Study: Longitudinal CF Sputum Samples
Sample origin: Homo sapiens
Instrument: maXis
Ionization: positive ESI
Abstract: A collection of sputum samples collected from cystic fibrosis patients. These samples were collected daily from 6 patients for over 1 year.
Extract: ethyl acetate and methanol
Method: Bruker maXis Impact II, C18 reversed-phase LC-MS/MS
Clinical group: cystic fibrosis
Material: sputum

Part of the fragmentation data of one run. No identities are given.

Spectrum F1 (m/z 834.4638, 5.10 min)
- 322.142|17
- 390.183|8
- 450.235|59
- 451.236|15
- 519.219|14
- 563.320|42
- 564.320|8
- 662.397|14
- 666.286|8
- 747.412|9
- 775.480|28
- 776.465|10
- 779.369|11
- 834.464|100

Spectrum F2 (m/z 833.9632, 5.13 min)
- 177.104|10
- 221.090|12
- 322.142|19
- 450.233|54
- 563.309|19
- 645.870|11
- 711.423|14
- 743.464|11
- 759.409|11
- 763.333|13
- 775.468|21
- 776.480|14
- 792.693|11
- 833.961|100

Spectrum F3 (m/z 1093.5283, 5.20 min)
- 123.050|5
- 283.058|4
- 460.233|4
- 568.309|4
- 828.200|4
- 933.783|4
- 958.646|4
- 961.938|4
- 970.204|4
- 978.315|5
- 983.188|5
- 1076.869|4
- 1090.667|4
- 1093.530|100

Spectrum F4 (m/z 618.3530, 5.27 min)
- 103.060|54
- 213.160|64
- 231.169|44
- 290.173|44
- 299.169|48
- 360.155|46
- 405.177|46
- 492.929|47
- 503.271|100
- 518.258|64
- 519.225|44
- 520.217|67
- 594.798|53
- 616.352|53

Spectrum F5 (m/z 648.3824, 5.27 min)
- 229.155|100
- 230.152|12
- 315.161|8
- 357.275|8
- 428.236|6
- 428.275|8
- 485.273|10
- 496.316|10
- 509.259|6
- 585.326|8
- 598.352|9
- 599.357|8
- 640.363|10
- 645.151|7

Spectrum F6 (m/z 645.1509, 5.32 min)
- 202.080|14
- 229.157|29
- 243.144|12
- 407.118|36
- 411.095|21
- 412.104|11
- 429.103|13
- 431.099|15
- 432.098|11
- 449.113|15
- 451.107|39
- 469.116|100
- 470.119|21
- 645.152|91

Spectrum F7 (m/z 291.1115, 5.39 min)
- 103.068|17
- 131.053|45
- 139.113|10
- 166.065|23
- 182.086|12
- 183.093|100
- 193.076|10
- 197.041|68
- 198.043|9
- 211.088|99
- 212.091|15
- 218.057|26
- 225.076|11
- 231.098|9

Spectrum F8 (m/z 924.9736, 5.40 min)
- 220.102|4
- 253.117|4
- 428.241|3
- 798.980|3
- 811.669|3
- 816.922|3
- 912.974|3
- 913.998|3
- 922.012|100
- 922.290|3
- 922.857|4
- 923.013|28
- 923.159|5
- 924.971|7

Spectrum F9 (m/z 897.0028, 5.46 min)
- 519.217|14
- 576.313|24
- 577.306|10
- 666.296|18
- 689.402|29
- 690.415|12
- 779.372|14
- 780.361|16
- 816.959|18
- 818.956|10
- 826.396|10
- 852.480|19
- 887.981|10
- 897.005|100

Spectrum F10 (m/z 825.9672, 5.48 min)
- 129.106|33
- 263.118|25
- 434.241|67
- 519.221|27
- 547.320|34
- 548.325|22
- 646.391|27
- 647.394|19
- 673.394|22
- 686.906|24
- 739.407|23
- 760.483|24
- 768.415|21
- 825.970|100

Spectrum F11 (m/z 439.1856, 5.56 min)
- 120.047|17
- 132.042|6
- 170.025|35
- 188.034|41
- 189.036|9
- 190.036|6
- 206.045|100
- 207.049|22
- 259.080|6
- 259.972|5
- 290.065|6
- 365.114|14
- 383.111|12
- 430.218|7

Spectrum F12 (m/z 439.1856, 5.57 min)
- 95.088|6
- 100.052|7
- 112.043|7
- 120.045|10
- 170.024|10
- 188.035|52
- 189.039|13
- 197.065|6
- 206.045|100
- 207.045|19
- 247.079|7
- 328.822|6
- 365.114|12
- 383.120|11

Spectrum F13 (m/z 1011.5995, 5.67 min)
- 104.107|9
- 343.049|8
- 347.137|7
- 398.916|7
- 457.262|17
- 457.311|9
- 621.293|8
- 662.818|7
- 872.904|7
- 876.746|9
- 915.471|14
- 922.694|9
- 927.942|9
- 1011.600|100

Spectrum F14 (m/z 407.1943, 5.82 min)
- 134.100|9
- 143.081|7
- 144.054|6
- 154.944|9
- 163.092|6
- 170.118|6
- 172.040|54
- 190.051|100
- 191.053|17
- 239.093|8
- 294.006|7
- 313.072|6
- 333.119|22
- 351.131|7

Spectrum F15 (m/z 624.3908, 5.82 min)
- 143.085|8
- 185.131|12
- 239.125|10
- 245.158|9
- 255.193|8
- 282.280|28
- 389.003|9
- 447.186|11
- 478.003|9
- 540.010|11
- 543.106|8
- 558.013|10
- 567.231|10
- 622.029|100

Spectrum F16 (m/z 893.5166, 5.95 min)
- 229.158|100
- 230.165|20
- 254.157|10
- 481.274|11
- 585.322|12
- 640.362|13
- 691.883|13
- 736.357|11
- 792.925|11
- 834.976|11
- 848.965|25
- 849.466|12
- 868.533|21
- 891.351|12

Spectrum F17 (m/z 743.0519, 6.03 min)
- 182.089|12
- 184.073|30
- 415.227|13
- 437.190|100
- 438.195|36
- 453.169|22
- 462.539|15
- 470.743|13
- 536.266|14
- 603.533|21
- 605.550|26
- 607.348|12
- 682.370|13
- 729.150|12

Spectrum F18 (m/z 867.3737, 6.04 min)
- 120.084|6
- 437.193|17
- 453.166|100
- 454.170|24
- 455.173|7
- 518.293|9
- 603.530|6
- 604.537|8
- 605.549|10
- 606.548|6
- 743.926|6
- 861.446|5
- 865.796|5
- 867.367|6

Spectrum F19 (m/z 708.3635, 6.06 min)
- 166.085|5
- 169.133|8
- 184.071|10
- 270.145|7
- 337.241|6
- 411.314|5
- 437.193|100
- 438.193|24
- 439.202|5
- 441.150|5
- 489.170|5
- 490.748|5
- 508.262|6
- 576.683|6

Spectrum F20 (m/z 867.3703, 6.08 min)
- 119.090|2
- 187.144|2
- 437.189|3
- 451.214|1
- 453.164|100
- 454.171|28
- 455.165|11
- 456.161|3
- 456.198|1
- 604.536|1
- 605.547|4
- 606.550|1
- 662.299|1
- 717.319|1

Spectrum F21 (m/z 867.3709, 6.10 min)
- 185.085|7
- 230.112|7
- 350.756|7
- 453.166|100
- 454.170|26
- 455.180|19
- 580.306|7
- 603.534|18
- 605.545|18
- 606.565|7
- 686.697|7
- 718.318|8
- 742.468|8
- 774.398|10

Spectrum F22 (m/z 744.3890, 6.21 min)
- 136.079|37
- 172.071|17
- 184.074|79
- 249.158|66
- 277.152|56
- 556.270|14
- 596.322|18
- 603.531|30
- 605.544|100
- 606.548|29
- 669.342|25
- 725.897|16
- 742.559|25
- 742.752|17

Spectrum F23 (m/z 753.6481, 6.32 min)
- 136.076|25
- 187.146|34
- 265.118|13
- 283.127|22
- 337.106|42
- 337.271|16
- 339.288|25
- 361.268|23
- 362.275|13
- 418.308|18
- 437.190|100
- 438.188|16
- 611.524|15
- 613.554|24

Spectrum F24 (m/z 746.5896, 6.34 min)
- 95.089|4
- 111.118|4
- 125.013|4
- 184.073|100
- 185.079|4
- 219.125|5
- 339.293|5
- 385.275|8
- 437.196|9
- 603.529|10
- 604.523|5
- 605.553|37
- 606.546|13
- 607.557|10

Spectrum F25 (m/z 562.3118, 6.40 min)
- 130.051|11
- 162.025|19
- 241.198|12
- 284.240|100
- 285.244|21
- 286.234|13
- 312.244|12
- 330.245|35
- 331.251|12
- 370.237|63
- 387.261|42
- 415.261|24
- 416.264|12
- 487.283|14

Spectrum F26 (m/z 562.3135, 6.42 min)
- 116.020|14
- 144.010|16
- 162.023|24
- 267.210|11
- 284.238|100
- 285.234|23
- 312.233|21
- 330.245|57
- 370.236|37
- 371.236|11
- 387.263|48
- 433.286|26
- 470.266|12
- 481.222|19

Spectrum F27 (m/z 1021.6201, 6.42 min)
- 155.082|8
- 184.073|50
- 361.279|18
- 520.336|100
- 520.400|11
- 521.340|27
- 524.281|35
- 543.337|7
- 544.331|8
- 546.240|9
- 585.322|9
- 588.256|8
- 736.343|7
- 770.449|7

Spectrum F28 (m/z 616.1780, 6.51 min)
- 134.070|8
- 138.093|9
- 211.101|7
- 253.276|7
- 339.288|16
- 349.089|7
- 467.679|8
- 475.205|9
- 555.171|10
- 557.163|26
- 558.156|11
- 562.324|11
- 593.150|7
- 616.172|100

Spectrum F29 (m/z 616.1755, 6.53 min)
- 216.092|5
- 309.128|7
- 339.287|8
- 340.285|6
- 351.218|5
- 415.243|6
- 456.114|5
- 555.170|6
- 557.162|19
- 557.236|7
- 558.168|11
- 559.166|5
- 614.187|5
- 616.171|100

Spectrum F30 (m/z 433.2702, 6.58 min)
- 95.087|17
- 101.048|8
- 116.017|20
- 133.068|11
- 162.021|21
- 185.079|8
- 226.251|18
- 267.205|9
- 284.242|100
- 285.246|15
- 370.238|15
- 387.270|26
- 388.270|9
- 413.313|8

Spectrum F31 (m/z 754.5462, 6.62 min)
- 87.060|4
- 130.089|4
- 184.075|5
- 260.198|9
- 268.225|10
- 282.277|5
- 337.266|5
- 339.290|5
- 382.267|39
- 383.272|8
- 467.357|16
- 495.352|17
- 496.356|7
- 754.540|100

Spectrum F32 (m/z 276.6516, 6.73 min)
- 95.092|20
- 104.111|42
- 112.993|18
- 118.925|13
- 125.001|12
- 131.001|12
- 133.040|12
- 149.020|19
- 162.949|12
- 172.955|17
- 184.073|100
- 190.956|11
- 192.955|15
- 216.979|44

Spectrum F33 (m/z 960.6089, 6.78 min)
- 184.073|7
- 339.288|100
- 340.285|21
- 366.134|7
- 404.255|12
- 410.235|8
- 480.304|18
- 522.341|11
- 524.296|8
- 544.340|26
- 545.336|22
- 605.565|7
- 639.402|6
- 670.318|6

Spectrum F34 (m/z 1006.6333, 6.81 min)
- 104.121|7
- 184.073|39
- 339.285|12
- 480.300|7
- 522.354|100
- 523.351|22
- 524.356|6
- 529.248|10
- 535.248|6
- 585.185|13
- 603.202|6
- 617.178|7
- 731.181|6
- 1006.625|6

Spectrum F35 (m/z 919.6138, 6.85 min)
- 339.288|30
- 340.287|16
- 342.315|7
- 397.272|21
- 438.298|29
- 440.310|82
- 441.316|23
- 462.293|35
- 480.307|100
- 481.306|26
- 482.358|31
- 483.353|8
- 504.336|9
- 593.234|7

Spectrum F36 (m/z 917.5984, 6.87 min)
- 104.109|4
- 266.279|4
- 339.287|37
- 340.293|6
- 419.256|5
- 438.296|47
- 439.297|16
- 462.294|21
- 463.300|4
- 480.306|100
- 481.307|22
- 482.359|47
- 483.365|9
- 544.330|6

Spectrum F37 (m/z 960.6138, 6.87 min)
- 104.110|4
- 184.073|6
- 339.285|17
- 340.292|4
- 438.298|5
- 462.297|6
- 480.306|43
- 481.307|14
- 482.358|31
- 483.364|11
- 504.341|3
- 522.352|100
- 523.357|26
- 524.358|6

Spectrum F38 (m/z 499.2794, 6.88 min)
- 104.111|56
- 184.075|47
- 228.975|16
- 249.183|54
- 266.278|27
- 284.294|12
- 290.160|21
- 339.290|36
- 433.201|16
- 457.197|22
- 459.247|100
- 475.208|15
- 478.342|12
- 482.364|12

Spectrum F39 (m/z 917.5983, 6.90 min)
- 104.112|6
- 184.076|7
- 266.275|5
- 339.294|13
- 438.295|12
- 462.294|6
- 480.342|100
- 481.343|28
- 482.351|30
- 485.267|6
- 522.342|7
- 523.352|7
- 544.331|23
- 655.561|6

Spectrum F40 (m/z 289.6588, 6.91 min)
- 104.109|48
- 112.992|26
- 125.000|43
- 131.002|30
- 136.930|17
- 167.026|23
- 172.952|15
- 184.074|100
- 190.963|18
- 198.968|21
- 216.977|26
- 228.988|24
- 240.099|24
- 246.989|18

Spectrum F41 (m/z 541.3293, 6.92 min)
- 86.098|5
- 97.032|5
- 104.110|21
- 142.071|5
- 184.081|4
- 293.152|4
- 307.228|4
- 340.287|4
- 372.190|4
- 485.262|100
- 486.260|8
- 504.333|7
- 511.784|5
- 523.827|4

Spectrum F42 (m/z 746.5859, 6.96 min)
- 159.095|2
- 184.073|100
- 185.077|6
- 186.073|2
- 265.247|2
- 308.292|2
- 339.287|4
- 385.274|3
- 603.529|5
- 604.539|4
- 605.548|34
- 606.555|16
- 607.552|3
- 746.595|3

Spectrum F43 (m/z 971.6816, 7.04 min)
- 104.110|4
- 365.306|7
- 366.303|2
- 464.313|14
- 465.312|5
- 486.294|2
- 506.319|13
- 507.323|6
- 508.273|6
- 508.321|2
- 508.375|100
- 509.277|2
- 509.377|25
- 510.357|12

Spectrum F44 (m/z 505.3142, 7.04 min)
- 86.101|4
- 104.110|100
- 105.111|3
- 125.003|5
- 184.074|36
- 216.061|4
- 240.102|4
- 334.309|7
- 335.315|2
- 365.303|48
- 366.307|5
- 447.226|3
- 459.221|2
- 490.371|3

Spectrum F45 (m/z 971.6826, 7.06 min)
- 104.109|19
- 188.107|8
- 464.310|20
- 506.355|82
- 507.356|30
- 508.281|17
- 508.371|100
- 509.385|19
- 510.343|13
- 511.354|8
- 570.355|12
- 628.599|12
- 742.555|8
- 873.521|9

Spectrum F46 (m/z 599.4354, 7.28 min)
- 93.069|9
- 118.088|9
- 163.067|7
- 184.074|8
- 197.127|11
- 201.117|8
- 219.135|30
- 268.272|7
- 268.299|15
- 291.228|8
- 295.160|8
- 314.201|8
- 341.304|100
- 496.207|8

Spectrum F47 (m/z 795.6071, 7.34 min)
- 123.117|3
- 184.074|100
- 185.076|10
- 341.301|9
- 353.274|3
- 464.311|4
- 482.325|4
- 605.548|5
- 606.552|15
- 606.615|2
- 607.547|16
- 608.569|4
- 612.542|2
- 655.555|5

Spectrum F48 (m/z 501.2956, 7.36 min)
- 176.992|3
- 181.083|2
- 195.003|2
- 341.304|19
- 361.271|3
- 363.286|3
- 381.298|2
- 443.249|8
- 459.216|3
- 461.262|100
- 462.266|9
- 477.228|9
- 478.228|2
- 495.237|4

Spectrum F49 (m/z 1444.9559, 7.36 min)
- 374.926|2
- 478.285|1
- 482.320|43
- 483.323|8
- 484.324|4
- 504.300|2
- 524.365|2
- 959.635|2
- 963.639|100
- 964.640|46
- 965.643|16
- 966.667|3
- 967.653|2
- 1444.942|11

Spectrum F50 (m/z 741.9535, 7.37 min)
- 136.080|5
- 184.075|100
- 185.080|4
- 341.303|20
- 342.307|9
- 464.315|7
- 465.320|5
- 466.329|4
- 482.323|28
- 483.340|4
- 581.777|4
- 603.533|26
- 604.530|7
- 605.549|20

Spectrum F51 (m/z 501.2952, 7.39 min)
- 149.040|7
- 171.119|6
- 189.162|6
- 195.001|11
- 291.227|8
- 341.305|8
- 361.275|5
- 395.976|6
- 443.250|16
- 459.233|5
- 461.259|100
- 462.265|7
- 485.344|9
- 486.289|7

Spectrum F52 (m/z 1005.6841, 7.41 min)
- 341.303|12
- 342.305|3
- 421.262|2
- 464.308|3
- 482.322|13
- 483.325|4
- 506.357|3
- 524.370|100
- 525.370|39
- 526.369|8
- 546.352|13
- 547.364|3
- 578.515|2
- 769.101|2

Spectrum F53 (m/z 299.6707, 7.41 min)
- 104.113|51
- 135.114|44
- 158.192|100
- 163.019|49
- 183.111|45
- 186.234|48
- 192.954|75
- 211.960|41
- 214.108|44
- 216.975|55
- 222.020|49
- 255.170|44
- 279.162|49
- 281.256|45

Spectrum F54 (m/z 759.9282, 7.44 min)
- 138.054|8
- 168.068|8
- 184.074|100
- 204.084|8
- 274.094|22
- 292.102|11
- 313.276|8
- 339.289|13
- 366.144|12
- 520.511|11
- 577.517|50
- 578.516|11
- 615.561|10
- 617.583|18

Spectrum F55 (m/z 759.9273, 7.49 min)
- 184.074|100
- 185.079|6
- 204.085|12
- 274.091|20
- 292.101|10
- 339.295|12
- 366.153|6
- 520.511|14
- 521.507|7
- 577.515|26
- 578.522|7
- 615.565|8
- 616.582|6
- 617.586|9

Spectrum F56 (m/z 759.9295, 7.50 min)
- 184.073|100
- 185.075|12
- 204.086|17
- 274.091|31
- 292.107|9
- 337.270|8
- 339.288|15
- 366.141|12
- 420.319|8
- 520.501|10
- 577.519|37
- 578.516|15
- 615.559|8
- 617.603|9

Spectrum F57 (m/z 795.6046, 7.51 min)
- 171.116|3
- 184.074|100
- 185.079|9
- 186.080|3
- 605.549|7
- 606.552|29
- 607.552|21
- 608.557|3
- 653.554|4
- 654.549|3
- 655.561|3
- 656.564|3
- 737.549|3
- 795.613|4

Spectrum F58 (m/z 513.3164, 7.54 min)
- 85.105|3
- 95.089|3
- 97.104|6
- 98.988|12
- 104.108|23
- 125.000|10
- 155.011|13
- 173.016|6
- 184.074|34
- 247.056|4
- 341.304|100
- 342.304|25
- 510.392|10
- 511.384|3

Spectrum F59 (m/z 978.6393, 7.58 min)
- 104.111|8
- 105.114|4
- 294.316|4
- 341.302|4
- 448.316|3
- 466.326|94
- 467.330|16
- 508.374|6
- 510.293|27
- 510.391|100
- 511.287|9
- 511.392|33
- 512.392|8
- 914.181|3

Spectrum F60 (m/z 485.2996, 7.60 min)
- 127.041|3
- 153.043|3
- 164.012|4
- 176.989|7
- 221.121|4
- 228.143|3
- 228.981|4
- 312.323|4
- 341.299|5
- 342.305|6
- 365.298|3
- 427.262|10
- 445.265|100
- 446.273|4

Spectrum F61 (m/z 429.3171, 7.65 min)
- 173.073|6
- 188.149|7
- 195.122|5
- 199.004|6
- 210.991|5
- 216.979|7
- 225.993|5
- 309.283|5
- 327.068|6
- 371.234|5
- 381.225|5
- 393.316|8
- 401.185|7
- 429.319|100

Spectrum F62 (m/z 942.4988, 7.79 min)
- 138.059|14
- 204.085|40
- 274.092|48
- 292.105|28
- 366.137|100
- 367.141|20
- 520.511|33
- 569.202|14
- 657.231|94
- 658.232|20
- 844.615|14
- 938.540|16
- 939.030|16
- 939.532|17

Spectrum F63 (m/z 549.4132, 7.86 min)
- 117.094|51
- 175.132|60
- 233.171|54
- 234.150|45
- 236.168|43
- 253.132|37
- 372.258|35
- 376.254|42
- 417.306|41
- 441.266|51
- 447.297|63
- 461.267|100
- 488.287|38
- 505.328|76

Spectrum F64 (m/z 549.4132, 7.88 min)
- 117.093|100
- 133.089|36
- 140.067|47
- 159.162|35
- 175.134|53
- 179.117|31
- 233.176|29
- 234.149|53
- 319.145|30
- 341.164|30
- 371.253|30
- 447.328|32
- 461.256|35
- 505.356|36

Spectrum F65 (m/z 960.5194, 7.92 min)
- 120.083|25
- 237.122|100
- 238.129|13
- 366.139|12
- 555.243|10
- 683.308|14
- 704.300|11
- 815.926|10
- 833.489|11
- 881.441|10
- 890.994|15
- 930.503|11
- 956.066|11
- 960.511|13

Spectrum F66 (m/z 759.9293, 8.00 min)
- 138.056|7
- 168.067|8
- 184.074|100
- 185.081|5
- 204.089|9
- 274.090|13
- 339.289|10
- 366.138|10
- 520.513|9
- 521.515|4
- 577.517|19
- 578.530|4
- 615.571|6
- 617.581|9

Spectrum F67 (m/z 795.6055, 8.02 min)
- 86.100|2
- 184.074|100
- 185.078|8
- 340.295|2
- 507.262|2
- 605.547|6
- 606.550|18
- 607.554|10
- 608.555|3
- 654.559|2
- 655.560|5
- 735.527|3
- 737.551|3
- 795.608|8

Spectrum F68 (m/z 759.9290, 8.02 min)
- 138.058|7
- 168.067|5
- 184.073|100
- 185.078|5
- 204.086|10
- 264.265|6
- 274.092|15
- 340.290|5
- 365.307|5
- 366.135|8
- 367.139|4
- 520.504|10
- 577.519|23
- 578.522|4

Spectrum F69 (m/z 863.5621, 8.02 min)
- 184.074|56
- 208.007|9
- 264.270|19
- 265.259|8
- 267.270|9
- 283.013|13
- 507.271|36
- 508.276|15
- 520.522|8
- 601.518|28
- 603.535|100
- 604.542|29
- 605.546|59
- 606.544|19

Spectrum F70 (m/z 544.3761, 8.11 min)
- 123.083|6
- 235.131|8
- 247.207|5
- 263.047|6
- 319.107|29
- 320.121|6
- 329.315|5
- 372.360|11
- 375.169|100
- 376.175|13
- 390.377|15
- 431.232|31
- 487.304|6
- 488.307|5

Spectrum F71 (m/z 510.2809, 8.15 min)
- 129.096|2
- 139.089|2
- 185.080|2
- 275.165|2
- 324.211|2
- 335.144|2
- 369.326|2
- 380.290|2
- 397.146|3
- 402.233|2
- 453.212|46
- 454.219|10
- 455.220|2
- 510.281|100

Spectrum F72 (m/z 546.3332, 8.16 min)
- 184.072|5
- 235.130|10
- 263.038|5
- 319.107|32
- 320.109|5
- 372.358|7
- 375.171|100
- 376.173|17
- 377.174|7
- 431.232|33
- 432.229|13
- 487.294|13
- 509.275|6
- 531.259|5

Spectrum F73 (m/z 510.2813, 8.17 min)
- 109.104|4
- 125.000|5
- 127.114|3
- 165.061|3
- 173.127|3
- 235.150|3
- 321.131|6
- 334.232|3
- 371.332|3
- 397.157|6
- 453.217|59
- 454.218|18
- 455.211|4
- 510.279|100

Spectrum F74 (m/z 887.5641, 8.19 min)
- 184.073|33
- 283.018|41
- 284.023|8
- 341.301|27
- 342.310|11
- 398.238|15
- 399.235|8
- 458.253|9
- 605.560|8
- 627.531|100
- 628.540|51
- 629.546|67
- 630.561|17
- 885.543|17

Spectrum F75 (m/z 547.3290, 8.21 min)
- 86.103|10
- 193.085|9
- 263.048|18
- 319.109|28
- 337.113|9
- 359.289|8
- 375.173|100
- 375.229|8
- 376.178|32
- 377.178|15
- 431.233|31
- 432.240|17
- 447.351|8
- 545.411|12

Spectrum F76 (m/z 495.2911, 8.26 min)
- 98.985|10
- 113.069|10
- 173.134|100
- 174.136|27
- 184.074|25
- 185.078|30
- 185.136|11
- 187.083|11
- 251.044|14
- 293.169|10
- 327.231|14
- 363.165|18
- 423.178|10
- 495.287|20

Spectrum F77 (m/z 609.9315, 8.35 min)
- 117.095|52
- 175.132|35
- 215.144|35
- 215.168|25
- 233.175|100
- 277.098|39
- 279.120|43
- 281.097|32
- 281.164|33
- 329.154|33
- 342.199|27
- 389.244|44
- 447.290|33
- 505.336|43

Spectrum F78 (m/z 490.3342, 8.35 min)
- 136.091|5
- 139.079|7
- 155.020|6
- 165.053|6
- 167.075|14
- 183.065|21
- 185.076|14
- 189.050|5
- 209.115|6
- 319.113|7
- 322.344|100
- 340.348|15
- 371.181|5
- 375.164|11

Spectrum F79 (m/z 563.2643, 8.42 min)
- 105.113|7
- 125.005|7
- 149.096|10
- 153.053|10
- 154.091|7
- 165.063|7
- 184.070|9
- 210.083|8
- 307.361|7
- 333.208|7
- 375.181|8
- 501.336|9
- 502.336|18
- 563.260|100

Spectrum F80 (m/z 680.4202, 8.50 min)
- 123.041|2
- 169.088|2
- 184.075|5
- 269.134|2
- 301.183|2
- 323.186|2
- 324.197|2
- 328.158|2
- 401.245|2
- 495.392|2
- 677.396|5
- 678.410|4
- 678.483|3
- 680.420|100

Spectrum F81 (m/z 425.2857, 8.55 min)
- 109.105|6
- 114.037|6
- 149.021|8
- 163.115|6
- 163.155|5
- 186.981|5
- 221.189|6
- 228.231|5
- 251.171|7
- 297.158|5
- 365.135|7
- 369.126|5
- 371.273|5
- 425.283|100

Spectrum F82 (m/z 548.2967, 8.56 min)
- 119.087|100
- 133.068|42
- 134.067|12
- 169.092|7
- 175.116|7
- 184.072|9
- 205.098|8
- 221.158|7
- 229.109|7
- 252.126|8
- 263.129|28
- 376.252|8
- 479.251|7
- 495.419|7

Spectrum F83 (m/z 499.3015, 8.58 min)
- 99.046|7
- 150.125|7
- 153.056|5
- 161.100|7
- 165.090|14
- 181.124|15
- 197.079|5
- 208.130|12
- 236.123|5
- 237.111|5
- 277.134|6
- 325.227|9
- 415.708|5
- 499.303|100

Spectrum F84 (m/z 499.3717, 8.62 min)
- 163.116|11
- 164.151|8
- 165.090|14
- 181.123|100
- 190.167|7
- 208.136|18
- 217.198|6
- 219.181|6
- 234.120|6
- 236.126|90
- 256.080|7
- 310.200|8
- 440.334|7
- 497.290|7

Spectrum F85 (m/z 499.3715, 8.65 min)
- 121.107|15
- 156.068|11
- 173.123|11
- 179.105|13
- 181.124|42
- 182.127|18
- 190.126|28
- 197.079|25
- 208.132|49
- 236.125|100
- 237.125|13
- 254.139|32
- 310.196|15
- 347.218|11

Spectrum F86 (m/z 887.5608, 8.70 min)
- 121.103|10
- 184.074|44
- 203.182|11
- 224.117|11
- 243.040|11
- 267.265|9
- 283.016|56
- 341.307|51
- 627.532|100
- 628.540|66
- 629.551|69
- 630.557|25
- 631.567|16
- 885.540|22

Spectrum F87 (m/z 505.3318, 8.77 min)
- 121.104|23
- 190.125|20
- 236.125|89
- 254.136|62
- 255.142|29
- 332.179|25
- 336.352|47
- 392.199|39
- 393.200|24
- 444.299|70
- 445.312|42
- 488.408|19
- 503.338|24
- 505.334|100

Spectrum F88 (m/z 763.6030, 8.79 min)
- 125.002|2
- 146.984|3
- 184.075|100
- 185.077|11
- 577.513|11
- 578.525|5
- 579.530|3
- 625.514|5
- 705.496|5
- 706.483|2
- 709.511|3
- 759.560|2
- 761.588|2
- 763.600|4

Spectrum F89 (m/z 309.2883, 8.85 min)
- 82.068|4
- 85.043|7
- 97.042|17
- 98.052|21
- 99.060|4
- 111.059|14
- 123.081|6
- 125.086|7
- 145.105|4
- 153.107|4
- 195.144|6
- 212.185|6
- 268.242|4
- 309.287|100

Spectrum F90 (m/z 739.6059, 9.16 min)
- 146.984|8
- 184.074|100
- 293.281|2
- 361.270|2
- 381.296|70
- 381.363|2
- 382.302|17
- 383.302|2
- 535.508|5
- 537.528|3
- 559.505|2
- 681.484|12
- 682.481|3
- 683.505|8

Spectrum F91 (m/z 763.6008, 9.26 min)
- 86.102|2
- 146.983|4
- 184.074|100
- 185.075|9
- 186.074|4
- 561.522|5
- 562.531|2
- 577.525|4
- 578.522|2
- 579.529|2
- 583.506|4
- 705.482|3
- 707.496|19
- 708.498|6
